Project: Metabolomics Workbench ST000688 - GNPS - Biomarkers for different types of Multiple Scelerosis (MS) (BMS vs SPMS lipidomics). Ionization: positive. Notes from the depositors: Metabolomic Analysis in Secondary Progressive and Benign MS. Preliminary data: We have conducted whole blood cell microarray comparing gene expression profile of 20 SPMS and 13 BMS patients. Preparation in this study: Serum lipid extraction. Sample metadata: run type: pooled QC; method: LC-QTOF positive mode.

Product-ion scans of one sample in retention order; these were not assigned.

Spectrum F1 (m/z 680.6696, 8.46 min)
m/e|norm. int.
680.6640|100
663.4523|44
381.2989|27
383.3148|24
59.0619|14
607.3914|12
575.5015|11
463.3774|10
551.3270|9
409.3295|9
662.6411|9
519.4395|8
495.2635|8
547.4726|7
407.3140|7
435.3467|6
603.5333|6
491.4080|6

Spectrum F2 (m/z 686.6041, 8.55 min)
m/e|norm. int.
576.4991|100
668.6401|72
684.3694|71
598.4858|64
429.2920|54

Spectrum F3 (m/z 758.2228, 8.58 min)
m/e|norm. int.
758.2249|100
184.0733|35
281.0510|16
503.1080|13
429.0889|10
341.0184|7
415.0374|7
355.0727|5
221.0839|4
299.0626|3
359.0273|2
756.1216|2
147.0653|1
295.1036|1
326.9672|1
149.0444|1
703.5639|1
207.0335|1

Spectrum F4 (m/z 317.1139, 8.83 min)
m/e|norm. int.
317.1128|100
256.9634|64
257.0015|20
98.9765|15
274.9703|13
171.1406|6
292.9835|6
232.9572|5
159.0803|4
88.1114|3
196.9551|3

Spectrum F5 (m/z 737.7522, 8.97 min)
m/e|norm. int.
737.7521|100
88.1123|60
632.6382|27
702.5752|11
264.2690|10
720.5148|8
688.6567|8
650.6414|7
614.6487|7
441.3912|2
440.3688|2
437.3472|2
720.6903|2
59.0610|2
735.4025|2
579.5356|1
549.4903|1
547.4609|1

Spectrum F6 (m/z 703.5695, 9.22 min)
m/e|norm. int.
703.5612|100
184.0722|10
685.5506|3
615.4749|2
333.2046|1
334.2053|1
344.2634|1
335.2125|1
317.2063|1
316.1948|1
265.2561|1
369.3542|1
343.2514|1

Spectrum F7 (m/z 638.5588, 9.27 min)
m/e|norm. int.
620.6568|100
621.3067|59
269.3031|26
270.3041|25
268.3011|19
638.5676|18
509.1854|17
283.2619|14
311.2940|9
622.3152|7
565.2540|7
370.3927|6
85.1025|6
368.3851|4
288.3181|4
286.3087|4
621.3545|4
369.3940|3

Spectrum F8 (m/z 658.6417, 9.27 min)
m/e|norm. int.
640.6283|100
658.6470|80
360.3514|19

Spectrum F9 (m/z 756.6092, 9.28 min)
m/e|norm. int.
756.6075|100
696.5864|36
337.2409|18
355.2516|7
184.0718|4
700.6569|3
397.2917|2
416.3071|2
714.5987|1
360.3514|1
636.5306|1
754.1818|1
697.4789|1

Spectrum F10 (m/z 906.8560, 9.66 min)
m/e|norm. int.
906.8480|100
821.6622|20
597.4891|10
595.4761|6
184.0717|5
311.2927|4
283.2610|4
892.7265|2
847.6561|2
573.4879|2
599.5038|2
621.4990|1
824.6668|1
586.4868|1
607.5185|1
848.6765|1
625.4970|1
605.5414|1

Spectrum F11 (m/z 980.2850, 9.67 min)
m/e|norm. int.
980.2792|100
429.0845|10
822.6716|9
355.0675|8
503.1068|8
281.0513|8
821.6481|8
922.6999|7
415.0361|7
341.0167|7
295.1008|7
898.6910|7
221.0828|6
922.6616|5
932.8646|3
369.1235|2
622.4951|2
355.0792|2

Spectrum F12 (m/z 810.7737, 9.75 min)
m/e|norm. int.
184.0718|100
551.5041|26
88.1132|17
751.5169|10
530.5256|10
627.5253|9
751.5757|7
523.4677|7
264.2668|7
627.5876|6
530.4240|6
783.6521|5
610.4896|5
579.5362|5
